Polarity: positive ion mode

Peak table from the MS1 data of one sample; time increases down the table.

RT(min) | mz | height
2.10 | 255.942 | 1.1e4
2.11 | 220.117 | 4.0e4
2.11 | 218.109 | 3.7e4
2.11 | 217.255 | 3.2e4
2.11 | 242.100 | 1.3e4
2.11 | 195.123 | 1.2e4
2.11 | 233.077 | 8.5e3
2.11 | 150.050 | 5.7e3
2.11 | 138.540 | 5.5e3
2.13 | 180.087 | 7.6e3
2.14 | 334.113 | 1.6e4
2.14 | 252.071 | 1.5e4
2.15 | 347.850 | 1.3e4
2.15 | 521.270 | 8.9e3
2.15 | 424.193 | 8.7e3
2.15 | 201.123 | 7.8e3
2.15 | 406.199 | 6.4e3
2.15 | 450.263 | 5.7e3
2.15 | 344.687 | 5.4e3
2.16 | 247.128 | 3.3e4
2.17 | 236.070 | 6.2e3
2.17 | 232.154 | 1.6e4
2.17 | 128.019 | 1.4e4
2.18 | 506.458 | 6.6e3
2.18 | 243.133 | 6.5e3
2.18 | 253.121 | 1.8e4
2.18 | 315.042 | 1.2e4
2.18 | 275.104 | 7.2e3
2.18 | 317.044 | 6.5e3
2.18 | 390.212 | 5.5e3
2.19 | 408.884 | 1.5e4
2.20 | 207.111 | 1.4e4
2.20 | 257.975 | 5.8e3
2.22 | 233.155 | 1.7e4
2.22 | 255.942 | 1.2e4
2.22 | 593.328 | 7.2e3
2.22 | 297.169 | 6.5e4
2.22 | 334.160 | 1.6e4
2.22 | 446.259 | 9.0e3
2.22 | 337.130 | 8.3e3
2.23 | 417.244 | 5.4e4
2.23 | 518.261 | 6.2e3
2.23 | 517.260 | 3.2e4
2.23 | 384.185 | 2.3e4
2.23 | 729.412 | 1.6e4
2.23 | 630.344 | 1.1e4
2.23 | 256.459 | 1.0e4
2.23 | 472.754 | 8.9e3
2.23 | 356.205 | 7.5e3
2.24 | 302.195 | 4.1e4
2.24 | 485.358 | 1.8e4
2.24 | 621.759 | 1.0e4
2.24 | 430.705 | 9.1e3
2.25 | 588.790 | 6.1e3
2.26 | 185.018 | 9.8e3
2.26 | 226.040 | 7.4e3
2.26 | 391.229 | 3.4e4
2.26 | 266.651 | 8.2e3
2.26 | 532.284 | 5.3e3
2.27 | 229.155 | 1.3e4
2.27 | 296.136 | 9.9e3
2.27 | 218.151 | 6.3e3
2.27 | 270.191 | 5.3e3
2.28 | 476.758 | 1.6e4
2.28 | 318.176 | 1.3e4
2.28 | 181.071 | 7.4e3
2.29 | 273.955 | 8.2e3
2.29 | 340.683 | 1.2e4
2.29 | 255.945 | 1.2e4
2.29 | 500.923 | 6.4e3
2.29 | 257.975 | 5.6e3
2.30 | 239.149 | 2.0e4
2.30 | 262.133 | 1.7e4
2.30 | 340.687 | 1.2e4
2.30 | 255.942 | 1.2e4
2.30 | 298.097 | 2.7e4
2.30 | 136.061 | 1.0e4
2.30 | 277.103 | 6.9e3
2.30 | 272.933 | 6.8e3
2.31 | 142.976 | 2.4e4
2.31 | 544.061 | 5.3e3
2.31 | 375.187 | 9.4e3
2.31 | 341.185 | 9.3e3
2.33 | 346.222 | 1.2e4
2.33 | 348.176 | 1.0e4
2.33 | 485.359 | 4.7e4
2.33 | 243.184 | 2.6e4
2.33 | 148.112 | 1.1e4
2.33 | 284.068 | 7.7e3
2.34 | 159.092 | 4.8e4
2.34 | 143.073 | 4.6e4
2.34 | 188.318 | 4.3e4
2.34 | 117.056 | 4.2e4
2.34 | 132.081 | 3.9e4
2.34 | 115.055 | 3.6e4
2.34 | 289.049 | 3.0e4
2.34 | 227.078 | 2.7e4
2.34 | 142.065 | 2.4e4
2.34 | 130.065 | 2.2e4
2.34 | 229.155 | 1.7e4
2.34 | 243.044 | 1.3e4
2.34 | 306.039 | 1.3e4
2.34 | 447.131 | 1.2e4
2.34 | 160.075 | 9.7e3
2.34 | 373.003 | 8.0e3
2.34 | 91.054 | 6.0e3
2.34 | 341.011 | 5.9e3
2.34 | 497.862 | 5.3e3
2.34 | 622.327 | 1.3e4
2.34 | 622.073 | 9.7e3
2.34 | 498.069 | 8.3e3
2.34 | 497.867 | 6.7e3
2.34 | 498.265 | 5.7e3
2.35 | 590.311 | 1.0e4
2.35 | 366.184 | 6.8e3
2.36 | 590.317 | 1.1e4
2.36 | 590.060 | 7.8e3
2.37 | 708.356 | 1.5e4
2.37 | 566.892 | 1.1e4
2.37 | 708.110 | 8.8e3
2.37 | 567.089 | 8.5e3
2.37 | 566.690 | 7.6e3
2.37 | 567.294 | 5.8e3
2.37 | 143.996 | 5.9e4
2.37 | 734.300 | 2.4e4
2.38 | 387.131 | 8.5e3
2.38 | 221.169 | 6.2e3
2.38 | 475.255 | 1.0e4
2.38 | 577.263 | 8.9e3
2.38 | 441.331 | 8.6e3
2.39 | 281.113 | 1.5e4
2.39 | 475.506 | 9.9e3
2.39 | 633.333 | 6.8e3
2.39 | 534.290 | 1.3e4
2.39 | 400.972 | 8.0e3
2.39 | 682.040 | 6.0e3
2.40 | 437.261 | 3.8e4
2.40 | 692.046 | 6.9e3
2.40 | 459.242 | 5.6e3
2.40 | 298.040 | 5.2e3
2.41 | 448.258 | 5.4e3
2.41 | 590.301 | 5.5e3
2.42 | 261.143 | 3.7e4
2.42 | 139.018 | 9.2e3
2.42 | 442.557 | 2.9e4
2.43 | 547.622 | 8.6e3
2.43 | 718.303 | 7.1e3
2.43 | 676.337 | 6.2e3
2.43 | 378.631 | 6.1e3
2.43 | 362.191 | 6.1e3
2.43 | 572.291 | 5.4e3
2.44 | 533.862 | 5.3e3
2.44 | 283.175 | 3.7e4
2.44 | 686.317 | 1.5e4
2.44 | 321.130 | 6.8e3
2.44 | 475.922 | 5.3e3
2.45 | 155.155 | 2.6e4
2.45 | 362.636 | 9.4e3
2.45 | 504.936 | 5.8e3
2.45 | 316.211 | 2.2e4
2.45 | 257.975 | 5.9e3
2.46 | 272.933 | 7.1e3
2.47 | 434.877 | 1.1e4
2.47 | 651.809 | 5.8e3
2.47 | 118.122 | 5.8e3
2.48 | 547.951 | 9.6e3
2.48 | 548.282 | 8.0e3
2.48 | 470.720 | 5.5e3
2.48 | 458.557 | 2.0e4
2.48 | 471.208 | 9.3e3
2.48 | 461.248 | 7.3e3
2.49 | 301.119 | 8.9e3
2.49 | 477.560 | 1.6e4
2.49 | 384.771 | 9.3e3
2.50 | 174.021 | 1.3e4
2.50 | 520.244 | 2.1e4
2.50 | 760.880 | 1.4e4
2.50 | 522.291 | 6.2e3
2.50 | 268.660 | 6.1e3
2.50 | 779.854 | 5.9e3
2.51 | 465.233 | 7.5e3
2.51 | 279.092 | 7.3e3
2.51 | 344.180 | 5.2e3
2.52 | 298.045 | 5.9e4
2.52 | 241.980 | 3.6e4
2.52 | 316.054 | 2.4e4
2.52 | 198.940 | 2.0e4
2.52 | 318.879 | 1.4e4
2.52 | 188.919 | 1.2e4
2.52 | 151.035 | 9.8e3
2.52 | 167.013 | 1.7e4
2.52 | 269.126 | 1.5e4
2.52 | 585.373 | 1.4e4
2.52 | 364.187 | 5.4e3
2.52 | 257.975 | 5.3e3
2.53 | 523.234 | 4.8e4
2.53 | 765.371 | 4.7e4
2.53 | 392.680 | 3.8e4
2.53 | 392.930 | 3.0e4
2.53 | 523.900 | 1.4e4
